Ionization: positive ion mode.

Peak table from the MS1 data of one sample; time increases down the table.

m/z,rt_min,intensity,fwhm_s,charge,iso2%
786.816,0.71,3.6e1,3,-,-
147.054,0.71,3.3e1,3,-,-
367.876,0.71,3.3e1,3,-,-
725.860,0.71,3.3e1,3,-,-
726.863,0.71,3.3e1,2,-,-
116.991,0.71,3.1e1,3,-,-
110.309,0.71,3.1e1,3,-,-
714.808,0.71,2.9e1,3,-,-
186.962,0.71,2.2e1,4,-,-
218.990,0.71,1.6e1,3,-,-
610.888,0.72,7.4e1,4,-,-
498.912,0.72,6.6e1,3,-,-
215.916,0.72,6.4e1,4,-,-
556.864,0.72,5.7e1,3,-,-
756.842,0.72,5.1e1,3,-,-
263.938,0.72,4.7e1,3,-,-
242.004,0.72,4.6e1,4,-,-
273.974,0.72,4.4e1,4,-,-
131.041,0.72,3.9e1,4,-,-
678.822,0.72,2.3e1,3,-,-
654.864,0.72,1.8e1,3,-,-
983.841,0.72,1.6e1,3,-,-
244.874,0.73,5.7e1,3,-,-
123.041,0.73,4.8e1,4,-,-
301.904,0.73,4.1e1,2,-,-
185.961,0.73,3.5e1,4,-,-
482.866,0.73,3.2e1,3,-,-
226.903,0.73,1.5e1,3,-,-
300.905,0.74,6.4e1,4,-,-
387.926,0.74,2.7e1,4,-,-
958.514,0.80,6.6e1,3,-,-
874.556,0.80,6.7e1,3,-,-
134.048,0.84,7.6e1,11,-,-
105.111,0.84,6.9e1,3,-,-
348.782,0.84,5.5e1,5,-,-
120.065,0.85,7.0e1,3,-,-
176.892,0.85,3.2e1,4,-,-
221.032,0.85,2.0e1,4,-,-
203.054,0.86,7.4e1,4,-,-
252.976,0.86,7.1e1,3,-,-
285.017,0.86,3.5e1,3,-,-
139.057,0.90,6.3e1,2,-,-
427.099,0.91,5.6e1,3,-,-
265.017,0.92,7.2e1,4,-,-
576.102,0.92,3.2e1,4,-,-
360.149,0.92,2.2e1,4,-,-
1066.323,0.93,7.6e1,3,-,-
475.182,0.93,7.2e1,4,-,-
152.058,0.93,5.5e1,3,-,-
189.040,0.93,3.2e1,5,-,-
351.078,0.93,2.8e1,4,-,-
738.150,0.94,7.2e1,4,-,-
448.172,0.94,6.3e1,3,-,-
525.661,0.94,4.4e1,3,-,-
1227.377,0.94,3.6e1,3,-,-
354.110,0.94,3.2e1,4,-,-
383.647,0.94,2.0e1,4,-,-
106.054,0.94,1.8e1,4,-,-
337.090,0.95,7.2e1,3,-,-
739.169,0.95,5.1e1,3,-,-
157.014,0.95,3.3e1,3,-,-
728.146,0.96,5.1e1,4,-,-
799.135,0.96,4.7e1,4,-,-
805.174,0.96,3.8e1,5,-,-
837.135,0.96,3.6e1,4,-,-
499.116,0.96,4.2e1,11,-,-
396.034,0.96,3.4e1,5,-,-
1101.109,0.98,1.8e1,4,-,-
113.025,0.98,1.6e1,3,-,-
143.034,0.99,2.6e1,6,-,-
501.039,1.01,2.8e1,4,-,-
175.119,1.01,2.4e1,11,-,-
279.043,1.03,2.1e1,4,-,-
553.052,1.03,2.1e1,3,-,-
127.037,1.04,3.2e1,6,-,-
293.068,1.04,2.0e1,3,-,-
490.179,1.05,4.3e1,4,-,-
805.179,1.05,2.5e1,2,-,-
230.990,1.05,2.5e1,5,-,-
448.168,1.05,1.8e1,5,-,-
127.040,1.06,3.2e1,12,-,-
707.217,1.06,2.5e1,3,-,-
475.177,1.06,1.8e1,3,-,-
275.990,1.07,3.1e1,8,-,-
495.025,1.07,2.9e1,4,-,-
455.109,1.07,1.8e1,3,-,-
145.051,1.07,1.5e1,10,-,-
123.046,1.09,3.7e1,8,-,-
264.019,1.10,2.5e1,5,-,-
157.016,1.10,2.3e1,8,-,-
205.953,1.13,2.1e1,7,-,-
189.040,1.14,1.8e1,5,-,-
324.011,1.14,1.7e1,5,-,-
531.071,1.15,1.7e1,7,-,-
102.054,1.16,2.4e1,4,-,-
157.017,1.17,3.3e1,5,-,-
138.056,1.18,1.8e1,4,-,-
139.002,1.19,2.9e1,3,-,-
396.031,1.20,3.3e1,4,-,-
189.043,1.20,2.1e1,4,-,-
141.959,1.20,1.8e1,6,-,-
543.132,1.21,7.1e1,6,-,-
230.989,1.22,4.6e1,4,-,-
325.051,1.23,5.2e1,4,-,-
230.993,1.23,4.3e1,5,-,-
277.029,1.23,4.0e1,3,-,-
277.117,1.23,1.9e1,5,-,-
129.019,1.24,4.5e1,10,-,-
589.076,1.24,2.1e1,4,-,-
150.059,1.24,1.8e1,6,-,-
277.107,1.28,5.5e1,3,-,-
275.996,1.28,3.2e1,7,-,-
127.040,1.28,2.6e1,5,-,-
396.036,1.29,3.9e1,6,-,-
141.960,1.29,2.8e1,2,-,-
174.077,1.29,2.4e1,4,-,-
514.128,1.30,5.8e1,3,-,-
543.123,1.30,5.1e1,3,-,-
101.023,1.31,2.3e1,4,-,-
461.206,1.31,1.7e1,4,-,-
460.208,1.32,5.4e1,4,-,-
115.039,1.32,2.7e1,3,-,-
136.063,1.33,6.6e1,3,-,-
112.050,1.33,4.2e1,3,-,-
124.040,1.34,4.9e1,4,-,-
589.061,1.34,2.4e1,4,-,-
393.986,1.35,2.8e1,3,-,-
189.039,1.35,2.3e1,7,-,-
452.004,1.35,1.9e1,4,-,-
275.988,1.35,1.9e1,5,-,-
139.006,1.37,4.6e1,11,-,-
141.957,1.38,2.3e1,4,-,-
408.008,1.39,1.6e1,5,-,-
104.054,1.42,4.8e1,7,-,-
113.967,1.43,1.9e1,6,-,-
145.015,1.44,1.7e1,4,-,-
118.092,1.45,1.8e1,4,-,-
391.986,1.47,1.8e1,5,-,-
222.065,1.48,6.6e1,6,-,-
462.986,1.48,5.0e1,4,-,-
125.025,1.49,6.8e1,5,-,-
141.018,1.49,6.6e1,5,-,-
143.035,1.49,6.5e1,6,-,-
405.981,1.49,5.4e1,5,-,-
187.021,1.49,2.6e1,4,-,-
170.021,1.50,2.0e1,4,-,-
123.007,1.51,2.0e1,4,-,-
111.008,1.51,7.8e1,5,-,-
157.014,1.51,7.7e1,5,-,-
440.989,1.51,7.1e1,4,-,-
175.024,1.51,5.8e1,4,-,-
147.032,1.51,5.2e1,4,-,-
189.123,1.51,3.3e1,5,-,-
187.109,1.51,3.2e1,4,-,-
348.078,1.51,2.9e1,7,-,-
147.074,1.51,1.8e1,6,-,-
215.018,1.52,7.3e1,4,-,-
230.992,1.52,7.3e1,5,-,-
439.991,1.52,5.0e1,3,-,-
406.143,1.52,4.6e1,2,-,-
407.032,1.52,4.1e1,3,-,-
335.944,1.53,3.6e1,4,-,-
201.956,1.53,2.7e1,4,-,-
673.187,1.54,6.8e1,4,1,-
229.158,1.54,5.7e1,6,-,-
277.029,1.54,2.7e1,3,-,-
568.144,1.54,2.3e1,4,-,-
102.093,1.57,2.0e1,5,-,-
113.965,1.60,2.9e1,7,-,-
130.968,1.61,2.0e1,2,-,-
246.143,1.61,1.7e1,5,-,-
228.971,1.62,2.4e1,4,-,-
322.088,1.63,2.3e1,3,-,-
141.960,1.67,4.8e1,9,-,-
158.964,1.67,3.3e1,10,-,-
128.954,1.67,2.6e1,5,-,-
170.080,1.67,2.4e1,4,-,-
130.969,1.69,1.9e1,6,-,-
127.040,1.69,1.9e1,9,-,-
322.086,1.70,3.6e1,6,-,-
136.074,1.70,1.5e1,4,-,-
141.962,1.71,5.0e1,3,-,-
276.000,1.71,1.6e1,5,-,-
166.056,1.78,4.3e1,5,-,-
124.050,1.78,3.7e1,7,-,-
121.064,1.79,3.3e1,4,-,-
148.063,1.79,1.5e1,5,-,-
141.959,1.80,5.2e1,7,-,-
323.591,1.80,2.2e1,4,-,-
337.090,1.80,2.1e1,3,-,-
696.084,1.81,5.2e1,3,-,-
538.130,1.81,4.8e1,4,1,-
673.173,1.81,1.7e1,4,-,-
333.144,1.82,4.5e1,4,-,-
158.964,1.82,3.2e1,6,-,-
257.568,1.82,1.6e1,3,-,-
816.279,1.83,5.2e1,3,-,-
130.972,1.83,1.6e1,5,-,-
129.019,1.84,1.6e1,5,-,-
524.196,1.85,3.3e1,4,-,-
